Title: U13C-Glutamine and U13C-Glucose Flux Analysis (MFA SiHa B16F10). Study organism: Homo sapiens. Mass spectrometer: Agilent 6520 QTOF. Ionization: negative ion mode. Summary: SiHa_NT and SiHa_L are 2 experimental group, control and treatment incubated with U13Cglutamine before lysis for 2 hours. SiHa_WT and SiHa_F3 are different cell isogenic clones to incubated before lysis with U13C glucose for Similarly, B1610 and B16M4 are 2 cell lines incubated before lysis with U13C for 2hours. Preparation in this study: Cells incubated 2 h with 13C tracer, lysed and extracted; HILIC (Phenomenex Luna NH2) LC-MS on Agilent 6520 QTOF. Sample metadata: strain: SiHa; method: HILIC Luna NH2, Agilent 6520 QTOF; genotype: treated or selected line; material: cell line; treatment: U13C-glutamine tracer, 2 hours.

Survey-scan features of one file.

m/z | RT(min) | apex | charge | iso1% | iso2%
119.036 | 1.11 | 6.1e4 | 1 | 7 | -
1040.041 | 1.11 | 4.2e4 | 1 | 27 | -
955.973 | 1.11 | 3.6e4 | - | - | -
805.986 | 1.11 | 3.3e4 | 1 | 15 | -
966.003 | 1.11 | 3.1e4 | 1 | 69 | -
957.969 | 1.11 | 1.2e4 | 1 | 18 | -
982.996 | 1.11 | 8.3e3 | 1 | 17 | -
999.922 | 1.11 | 7.0e3 | 1 | 18 | 96
261.060 | 1.11 | 3.6e3 | - | - | -
417.072 | 1.24 | 1.7e4 | 1 | 26 | -
435.083 | 1.24 | 5.7e3 | 1 | 32 | -
326.030 | 1.24 | 4.2e3 | - | - | -
208.934 | 1.56 | 4.3e3 | - | - | -
247.043 | 2.04 | 5.4e3 | - | - | -
325.022 | 2.04 | 3.6e3 | - | - | -
286.911 | 2.09 | 3.5e3 | - | - | -
292.891 | 2.11 | 3.7e3 | - | - | -
141.016 | 2.13 | 3.9e3 | - | - | -
186.973 | 2.24 | 3.8e3 | - | - | -
343.170 | 2.29 | 4.1e3 | 1 | 30 | -
405.163 | 2.31 | 3.5e3 | - | - | -
205.159 | 2.33 | 8.4e3 | - | - | -
473.219 | 2.36 | 6.7e3 | - | - | -
445.188 | 2.41 | 4.7e3 | 1 | 35 | -
599.232 | 2.54 | 3.8e3 | 1 | 54 | -
966.000 | 2.58 | 6.0e3 | - | - | -
405.156 | 2.59 | 8.1e3 | 1 | 36 | 13
239.062 | 2.59 | 3.7e3 | 1 | 22 | -
211.079 | 2.61 | 4.4e3 | - | - | -
331.266 | 2.63 | 3.7e3 | 1 | 29 | -
966.996 | 2.64 | 1.3e4 | 1 | 19 | -
996.011 | 2.64 | 1.3e4 | - | - | -
271.100 | 2.64 | 7.6e3 | 1 | 19 | -
264.160 | 2.66 | 1.2e4 | - | - | -
391.288 | 2.66 | 9.8e3 | 1 | 28 | -
417.072 | 2.68 | 3.4e3 | 1 | 27 | -
582.375 | 2.71 | 1.7e4 | 1 | 33 | -
580.360 | 2.71 | 8.2e3 | 1 | 42 | -
566.357 | 2.71 | 4.4e3 | 1 | 34 | -
554.345 | 2.73 | 1.6e4 | 1 | 31 | -
556.330 | 2.73 | 3.7e3 | 1 | 32 | 32
584.363 | 2.73 | 3.6e3 | 1 | 31 | -
388.155 | 2.78 | 3.0e4 | 1 | 28 | 6
285.045 | 2.78 | 4.8e3 | 1 | 19 | -
215.032 | 2.98 | 4.8e4 | - | - | -
865.502 | 3.01 | 7.0e3 | 1 | 55 | -
421.226 | 3.04 | 1.1e5 | 1 | 22 | 8
361.007 | 3.06 | 4.1e3 | - | - | -
733.549 | 3.08 | 9.2e3 | 1 | 42 | 32
429.080 | 3.08 | 4.5e3 | 1 | 33 | -
465.303 | 3.11 | 1.7e4 | 1 | 31 | -
293.178 | 3.13 | 6.7e3 | 1 | 19 | 7
759.565 | 3.16 | 9.2e3 | 1 | 49 | -
309.173 | 3.16 | 3.3e3 | - | - | -
819.517 | 3.18 | 7.0e3 | 1 | 56 | -
265.148 | 3.21 | 1.6e4 | 1 | 15 | 5
339.199 | 3.21 | 6.1e3 | - | - | -
500.278 | 3.21 | 5.8e3 | 1 | 37 | -
480.308 | 3.23 | 4.7e3 | - | - | -
478.294 | 3.24 | 4.0e3 | 1 | 40 | -
436.282 | 3.24 | 3.4e3 | - | - | -
325.184 | 3.28 | 1.2e4 | 1 | 22 | -
217.034 | 3.29 | 1.9e4 | - | - | -
492.345 | 3.29 | 3.4e3 | - | - | -
339.111 | 3.39 | 5.1e3 | - | - | -
297.152 | 3.39 | 4.1e3 | - | - | -
367.105 | 3.41 | 2.1e5 | - | - | -
283.030 | 3.41 | 1.1e4 | - | - | -
216.037 | 3.41 | 4.1e3 | - | - | -
555.156 | 3.44 | 3.9e3 | - | - | -
399.115 | 3.46 | 4.9e3 | - | - | -
209.084 | 3.51 | 8.0e3 | 1 | 14 | -
366.109 | 3.53 | 5.0e4 | - | - | -
773.572 | 3.56 | 6.6e3 | - | - | -
616.469 | 3.56 | 4.8e3 | 1 | 49 | -
761.581 | 3.58 | 2.9e4 | 1 | 54 | -
212.089 | 3.59 | 6.3e3 | - | - | -
224.090 | 3.59 | 3.7e3 | - | - | -
331.264 | 3.59 | 3.3e3 | 1 | 25 | -
327.233 | 3.61 | 2.1e4 | 1 | 28 | -
507.296 | 3.61 | 5.9e3 | - | - | -
763.570 | 3.63 | 9.5e3 | 1 | 40 | -
309.279 | 3.63 | 4.5e3 | - | - | -
832.651 | 3.64 | 8.0e3 | 1 | 56 | 20
509.311 | 3.64 | 4.3e3 | 1 | 35 | -
687.544 | 3.66 | 3.9e3 | - | - | -
329.248 | 3.69 | 1.4e4 | 1 | 26 | -
305.248 | 3.69 | 5.9e3 | - | - | -
303.233 | 3.71 | 1.2e4 | - | - | -
151.060 | 3.71 | 3.6e3 | - | - | -
301.217 | 3.73 | 7.6e3 | 1 | 25 | -
461.311 | 3.73 | 7.5e3 | 1 | 33 | -
283.264 | 3.74 | 3.2e5 | 1 | 20 | 2
463.327 | 3.74 | 2.3e4 | 1 | 30 | 17
281.248 | 3.76 | 8.3e4 | 1 | 20 | -
379.251 | 3.76 | 7.2e3 | 1 | 24 | -
748.536 | 3.78 | 3.4e3 | - | - | -
818.637 | 3.78 | 3.3e3 | 1 | 55 | -
279.233 | 3.79 | 1.0e4 | - | - | -
267.232 | 3.79 | 3.6e3 | 1 | 27 | -
187.008 | 3.81 | 1.3e4 | - | - | -
351.220 | 3.83 | 9.0e3 | 1 | 28 | 14
467.316 | 3.84 | 4.0e3 | 1 | 38 | -
255.233 | 3.86 | 4.4e5 | 1 | 17 | 3
435.296 | 3.86 | 2.5e4 | 1 | 28 | 18
788.544 | 3.86 | 4.7e3 | - | - | -
297.243 | 3.88 | 9.2e3 | 1 | 29 | -
747.522 | 3.88 | 9.1e3 | 1 | 49 | 20
253.217 | 3.89 | 2.6e4 | - | - | -
387.186 | 3.89 | 6.6e3 | 1 | 22 | -
241.217 | 3.92 | 6.3e3 | 1 | 20 | -
283.162 | 3.92 | 5.3e3 | - | - | -
107.036 | 3.92 | 3.6e3 | - | - | -
132.092 | 3.94 | 3.4e3 | - | - | -
254.221 | 3.96 | 4.9e3 | - | - | -
119.036 | 3.99 | 4.3e4 | - | - | -
149.046 | 4.01 | 4.0e3 | - | - | -
161.045 | 4.06 | 1.9e4 | - | - | -
227.201 | 4.06 | 1.4e4 | 1 | 18 | 7
130.087 | 4.07 | 4.3e5 | 1 | 8 | -
369.121 | 4.07 | 1.5e5 | 1 | 16 | -
353.049 | 4.07 | 1.9e4 | 1 | 23 | -
180.059 | 4.07 | 1.4e4 | - | - | -
269.213 | 4.07 | 1.1e4 | - | - | -
371.134 | 4.11 | 2.5e4 | 1 | 16 | -
371.060 | 4.11 | 5.7e3 | 1 | 25 | -
181.071 | 4.12 | 1.1e5 | 1 | 7 | -
368.118 | 4.14 | 5.6e4 | - | - | -
762.516 | 4.16 | 5.2e3 | - | - | -
310.150 | 4.17 | 2.4e5 | - | - | -
312.163 | 4.17 | 1.9e4 | 1 | 16 | -
283.164 | 4.17 | 4.7e3 | 1 | 21 | -
157.036 | 4.17 | 3.5e3 | - | - | -
113.025 | 4.19 | 2.5e4 | - | - | -
881.519 | 4.19 | 3.6e3 | 1 | 59 | -
89.025 | 4.21 | 4.8e4 | 1 | 5 | -
71.015 | 4.21 | 1.0e4 | - | - | -
311.154 | 4.22 | 3.2e4 | - | - | -
883.534 | 4.26 | 1.7e4 | 1 | 57 | -
151.042 | 4.26 | 4.0e3 | - | - | -
179.056 | 4.27 | 1.8e5 | - | - | -
298.147 | 4.27 | 1.1e4 | - | - | -
59.015 | 4.29 | 2.5e4 | - | - | -
857.518 | 4.29 | 9.0e3 | 1 | 54 | -
143.035 | 4.31 | 1.1e4 | - | - | -
131.035 | 4.31 | 5.8e3 | - | - | -
342.158 | 4.31 | 3.7e3 | - | - | -
150.055 | 4.32 | 3.5e3 | - | - | -
720.497 | 4.34 | 1.1e4 | 1 | 46 | -
101.025 | 4.34 | 9.8e3 | 1 | 8 | -
909.552 | 4.34 | 6.3e3 | 1 | 56 | -
199.170 | 4.34 | 3.7e3 | - | - | -
859.534 | 4.36 | 8.5e3 | - | - | -
546.172 | 4.36 | 4.8e3 | - | - | -
833.518 | 4.37 | 2.1e4 | 1 | 51 | -
547.168 | 4.39 | 1.8e4 | 1 | 24 | -
557.170 | 4.39 | 4.0e3 | - | - | -
168.066 | 4.41 | 1.2e4 | 1 | 13 | -
807.503 | 4.41 | 6.6e3 | 1 | 47 | -
860.539 | 4.41 | 4.2e3 | - | - | -
269.147 | 4.42 | 6.9e3 | - | - | -
85.030 | 4.42 | 6.2e3 | - | - | -
296.135 | 4.44 | 1.6e5 | 1 | 14 | -
885.549 | 4.44 | 2.6e4 | 1 | 49 | -
356.117 | 4.44 | 8.1e3 | - | - | -
911.565 | 4.44 | 5.4e3 | 1 | 48 | -
293.176 | 4.46 | 3.6e3 | - | - | -
861.550 | 4.59 | 1.5e4 | 1 | 53 | -
248.972 | 4.61 | 9.3e3 | - | - | -
198.074 | 4.61 | 5.0e3 | - | - | -
835.533 | 4.67 | 1.5e4 | 1 | 50 | 17
285.103 | 4.71 | 4.6e3 | - | - | -
255.132 | 4.72 | 6.2e3 | - | - | -
171.138 | 4.72 | 4.8e3 | - | - | -
344.135 | 4.74 | 7.8e4 | 1 | 18 | 7
405.154 | 4.74 | 1.3e4 | 1 | 34 | -
373.173 | 4.76 | 8.1e3 | - | - | -
253.123 | 4.79 | 9.7e3 | 1 | 25 | -
465.171 | 4.79 | 3.8e3 | 1 | 38 | 22
599.231 | 4.79 | 3.8e3 | 1 | 53 | -
116.072 | 4.82 | 3.1e5 | 1 | 7 | -
211.078 | 4.82 | 4.3e3 | - | - | -
157.123 | 4.92 | 2.2e4 | - | - | -
328.109 | 4.94 | 1.6e4 | 1 | 18 | -
887.565 | 4.94 | 1.2e4 | - | - | -
746.512 | 4.94 | 6.4e3 | - | - | -
764.524 | 4.97 | 5.9e3 | 1 | 50 | -
303.132 | 4.97 | 5.2e3 | - | - | -
888.569 | 4.99 | 6.6e3 | - | - | -
285.098 | 5.01 | 4.5e3 | - | - | -
790.557 | 5.02 | 6.5e3 | - | - | -
171.133 | 5.06 | 3.6e3 | - | - | -
817.578 | 5.07 | 3.6e3 | - | - | -
147.045 | 5.09 | 1.5e4 | - | - | -
772.527 | 5.09 | 3.6e3 | 1 | 53 | 23
816.574 | 5.12 | 6.4e3 | - | - | -
383.145 | 5.14 | 2.1e4 | - | - | -
376.143 | 5.14 | 4.1e3 | 1 | 32 | -
889.578 | 5.16 | 4.0e3 | - | - | -
164.071 | 5.17 | 2.5e5 | 1 | 10 | 1
498.288 | 5.21 | 5.4e3 | 1 | 36 | -
863.565 | 5.22 | 1.4e4 | - | - | -
171.103 | 5.24 | 7.2e3 | - | - | -
129.055 | 5.27 | 5.1e3 | - | - | -
864.568 | 5.29 | 7.0e3 | 1 | 36 | -
460.184 | 5.29 | 6.2e3 | - | - | -
203.082 | 5.31 | 8.0e4 | 1 | 15 | -
421.175 | 5.31 | 6.8e3 | - | - | -
148.043 | 5.32 | 3.3e4 | - | - | -
384.148 | 5.32 | 5.0e3 | - | - | -
351.035 | 5.32 | 3.3e3 | - | - | -
722.512 | 5.36 | 1.4e4 | 1 | 48 | 14
225.066 | 5.37 | 3.5e3 | - | - | -
387.168 | 5.39 | 3.8e3 | - | - | -
88.041 | 5.42 | 3.7e3 | - | - | -
748.527 | 5.52 | 1.2e4 | - | - | -
749.531 | 5.57 | 5.8e3 | - | - | -
239.076 | 5.66 | 2.9e4 | 1 | 12 | -
359.119 | 5.69 | 4.5e3 | - | - | -
114.056 | 5.76 | 4.0e3 | - | - | -
239.022 | 5.77 | 3.3e3 | - | - | -
61.989 | 5.82 | 4.2e3 | - | - | -
221.012 | 5.87 | 7.0e3 | - | - | -
201.037 | 5.87 | 5.4e3 | - | - | -
790.547 | 6.24 | 3.4e3 | - | - | -
417.072 | 6.37 | 1.1e4 | - | - | -
256.094 | 6.66 | 3.4e3 | - | - | -
792.572 | 6.72 | 5.2e3 | - | - | -
318.097 | 6.77 | 9.1e3 | - | - | -
352.082 | 6.77 | 5.2e3 | - | - | -
316.116 | 6.82 | 3.0e4 | - | - | -
242.079 | 6.82 | 1.7e4 | - | - | -
154.946 | 6.82 | 1.1e4 | - | - | -
171.005 | 6.82 | 1.1e4 | - | - | -
716.522 | 6.84 | 3.8e3 | - | - | -
317.119 | 6.87 | 3.9e3 | - | - | -
371.058 | 6.91 | 1.9e4 | - | - | -
766.538 | 6.91 | 8.1e3 | 1 | 49 | 18
172.957 | 6.92 | 1.8e4 | - | - | -
247.041 | 6.92 | 4.1e3 | 1 | 19 | -
818.590 | 6.94 | 1.7e4 | - | - | -
437.168 | 6.96 | 1.5e4 | - | - | -
821.578 | 6.96 | 3.8e3 | - | - | -
360.128 | 6.99 | 7.7e3 | 1 | 24 | -
572.480 | 6.99 | 4.0e3 | - | - | -
372.064 | 7.01 | 4.9e3 | - | - | -
742.538 | 7.02 | 6.5e3 | 1 | 45 | 25
819.594 | 7.07 | 8.4e3 | - | - | -
820.578 | 7.07 | 7.3e3 | - | - | -
438.171 | 7.09 | 3.5e3 | - | - | -
417.070 | 7.14 | 8.8e3 | - | - | -
202.048 | 7.31 | 6.2e3 | - | - | -
845.610 | 7.36 | 3.3e3 | - | - | -
844.606 | 7.42 | 6.1e3 | - | - | -
381.108 | 7.44 | 5.2e3 | - | - | -
808.513 | 7.54 | 3.4e3 | 1 | 51 | -
834.528 | 7.64 | 8.0e3 | 1 | 57 | -
192.066 | 7.66 | 4.1e3 | - | - | -
448.304 | 7.71 | 3.8e3 | 1 | 34 | -
758.497 | 7.76 | 5.8e3 | 1 | 54 | -
836.542 | 7.79 | 6.8e3 | 1 | 47 | 26
810.527 | 7.81 | 7.2e3 | 1 | 54 | -
327.061 | 7.86 | 4.3e3 | - | - | -
383.120 | 7.91 | 4.6e3 | 1 | 28 | -
786.527 | 7.97 | 2.2e4 | 1 | 49 | -
812.542 | 7.99 | 6.7e3 | - | - | -
180.065 | 8.01 | 2.0e5 | 1 | 11 | -
353.133 | 8.01 | 6.6e3 | - | - | -
392.137 | 8.01 | 3.8e3 | 1 | 33 | -
163.039 | 8.02 | 5.0e3 | - | - | -
190.052 | 8.04 | 4.5e3 | - | - | -
146.027 | 8.06 | 3.6e3 | - | - | -
176.043 | 8.07 | 4.7e3 | - | - | -
813.546 | 8.07 | 3.4e3 | - | - | -
760.512 | 8.09 | 1.7e4 | 1 | 47 | 15
178.049 | 8.12 | 2.0e4 | - | - | -
166.016 | 8.12 | 7.5e3 | - | - | -
125.007 | 8.22 | 5.7e3 | - | - | -
249.024 | 8.26 | 3.8e3 | - | - | -
124.006 | 8.27 | 1.4e5 | - | - | -
297.074 | 8.27 | 9.9e3 | - | - | -
291.115 | 8.27 | 3.6e3 | - | - | -
271.002 | 8.29 | 7.3e3 | 1 | 11 | 11
126.003 | 8.29 | 7.0e3 | - | - | -
323.145 | 8.31 | 8.0e3 | - | - | -
407.177 | 8.32 | 3.4e3 | - | - | -
172.059 | 8.34 | 4.4e3 | - | - | -
790.550 | 8.91 | 3.6e3 | - | - | -
789.547 | 8.99 | 1.1e4 | - | - | -
788.543 | 9.04 | 2.3e4 | - | - | -
118.050 | 9.07 | 4.5e4 | - | - | -
74.024 | 9.12 | 6.8e3 | - | - | -
217.030 | 9.12 | 4.2e3 | - | - | -
249.036 | 9.27 | 6.6e3 | - | - | -
539.137 | 9.36 | 8.7e3 | 1 | 27 | -
261.055 | 9.36 | 5.1e3 | - | - | -
215.032 | 9.39 | 1.2e4 | - | - | -
217.034 | 9.39 | 4.3e3 | - | - | -
367.242 | 9.42 | 4.0e3 | 1 | 30 | -
441.131 | 9.44 | 9.0e3 | - | - | -
345.089 | 9.44 | 4.6e3 | - | - | -
541.136 | 9.44 | 4.1e3 | - | - | -
247.040 | 9.46 | 1.7e4 | - | - | -
146.064 | 9.47 | 4.6e3 | - | - | -
258.919 | 9.47 | 4.6e3 | - | - | -
152.081 | 9.51 | 4.6e3 | - | - | -
133.051 | 9.52 | 1.5e4 | - | - | -
151.077 | 9.52 | 6.8e3 | - | - | -
148.071 | 9.52 | 4.5e3 | - | - | -
443.130 | 9.52 | 4.0e3 | - | - | -
274.050 | 9.52 | 3.6e3 | - | - | -
150.078 | 9.54 | 6.4e5 | - | - | -
149.074 | 9.54 | 2.1e4 | - | - | -
127.050 | 9.54 | 4.2e3 | - | - | -
145.061 | 9.56 | 5.5e4 | - | - | -
132.067 | 9.56 | 4.3e4 | - | - | -
208.037 | 9.56 | 1.0e4 | - | - | -
325.030 | 9.56 | 3.6e3 | - | - | -
955.972 | 9.57 | 4.3e4 | 1 | 21 | 33
114.057 | 9.57 | 5.0e3 | - | - | -
210.033 | 9.57 | 4.2e3 | - | - | -
216.067 | 9.62 | 2.0e4 | - | - | -
309.082 | 9.64 | 6.3e3 | 1 | 20 | -
277.072 | 9.64 | 5.8e3 | - | - | -
202.052 | 9.66 | 2.3e4 | 1 | 9 | -
201.056 | 9.67 | 6.2e3 | - | - | -
221.012 | 9.69 | 1.7e4 | 1 | 14 | 5
115.021 | 9.69 | 7.7e3 | - | - | -
298.988 | 9.69 | 6.7e3 | - | - | -
187.041 | 9.72 | 1.4e5 | 1 | 8 | -
186.045 | 9.72 | 3.5e4 | - | - | -
405.070 | 9.72 | 3.4e3 | - | - | -
270.975 | 9.74 | 1.2e4 | 1 | 20 | -
288.985 | 9.76 | 7.2e3 | 1 | 15 | 13
189.040 | 9.86 | 7.9e3 | - | - | -
322.077 | 10.01 | 2.2e4 | - | - | -
438.166 | 10.01 | 1.0e4 | 1 | 26 | -
400.054 | 10.01 | 4.7e3 | - | - | -
452.177 | 10.02 | 3.9e3 | 1 | 35 | -
226.088 | 10.02 | 3.5e3 | - | - | -
445.199 | 10.04 | 6.9e3 | - | - | -
218.103 | 10.06 | 3.4e5 | 1 | 10 | 2
254.079 | 10.06 | 1.8e4 | 1 | 11 | 40
146.081 | 10.06 | 1.7e4 | 1 | 10 | -
437.212 | 10.07 | 1.9e4 | - | - | -
88.041 | 10.07 | 4.9e3 | - | - | -
323.080 | 10.07 | 4.0e3 | - | - | -
283.264 | 10.07 | 3.5e3 | 1 | 29 | -
321.080 | 10.09 | 5.5e3 | - | - | -
271.098 | 10.11 | 3.4e3 | - | - | -
133.052 | 10.22 | 3.1e4 | - | - | -
372.107 | 10.22 | 6.3e3 | - | - | -
128.035 | 10.24 | 1.8e4 | - | - | -
287.143 | 10.24 | 4.4e3 | 2 | 27 | -
152.995 | 10.26 | 2.0e4 | 1 | 5 | -
155.064 | 10.29 | 5.0e3 | - | - | -
154.062 | 10.39 | 5.2e4 | - | - | -
146.046 | 10.44 | 1.8e4 | 1 | 8 | 4
214.048 | 10.44 | 1.6e4 | - | - | -
176.044 | 10.52 | 5.6e3 | - | - | -
274.126 | 10.69 | 4.6e3 | 2 | 25 | -
207.069 | 10.71 | 8.8e3 | - | - | -
273.127 | 10.72 | 2.6e4 | 2 | 30 | -
208.934 | 10.89 | 3.4e3 | - | - | -
135.030 | 10.92 | 1.5e4 | - | - | -
154.947 | 10.97 | 1.2e4 | - | - | -
232.924 | 10.99 | 5.1e3 | - | - | -
116.963 | 11.16 | 4.4e3 | - | - | -
188.939 | 11.31 | 7.9e3 | - | - | -
294.902 | 11.37 | 3.6e3 | - | - | -
980.018 | 11.59 | 2.2e5 | 1 | 21 | 4
119.036 | 11.59 | 4.0e4 | - | - | -
805.985 | 11.59 | 2.5e4 | 1 | 17 | -
1040.041 | 11.59 | 1.9e4 | 1 | 27 | -
966.002 | 11.59 | 1.2e4 | - | - | -
705.992 | 11.59 | 4.2e3 | - | - | -
999.920 | 11.59 | 3.7e3 | 1 | 16 | 105
215.033 | 11.67 | 4.2e3 | - | - | -
340.989 | 11.77 | 4.0e3 | - | - | -
362.971 | 11.79 | 3.4e3 | - | - | -
440.944 | 11.81 | 3.9e3 | - | - | -
345.015 | 11.84 | 1.8e4 | - | - | -
387.025 | 11.89 | 1.9e4 | - | - | -
427.017 | 11.89 | 8.9e3 | 1 | 14 | -
509.019 | 11.91 | 4.4e3 | - | - | -
141.017 | 11.92 | 1.9e5 | 1 | 5 | -
551.030 | 11.92 | 4.6e3 | - | - | -
492.989 | 11.94 | 9.6e3 | - | - | -
245.043 | 11.94 | 7.0e3 | - | - | -
574.992 | 11.94 | 5.3e3 | - | - | -
305.022 | 11.96 | 2.3e4 | - | - | -
223.020 | 11.96 | 1.4e4 | - | - | -
469.028 | 11.97 | 8.3e3 | - | - | -
532.981 | 11.99 | 5.2e3 | - | - | -
59.015 | 12.01 | 4.0e4 | 1 | 3 | -
328.984 | 12.04 | 1.9e4 | - | - | -
263.012 | 12.04 | 6.4e3 | - | - | -
358.942 | 12.04 | 4.4e3 | 1 | 17 | -
410.987 | 12.06 | 1.8e4 | - | - | -
516.950 | 12.07 | 3.4e3 | 1 | 16 | -
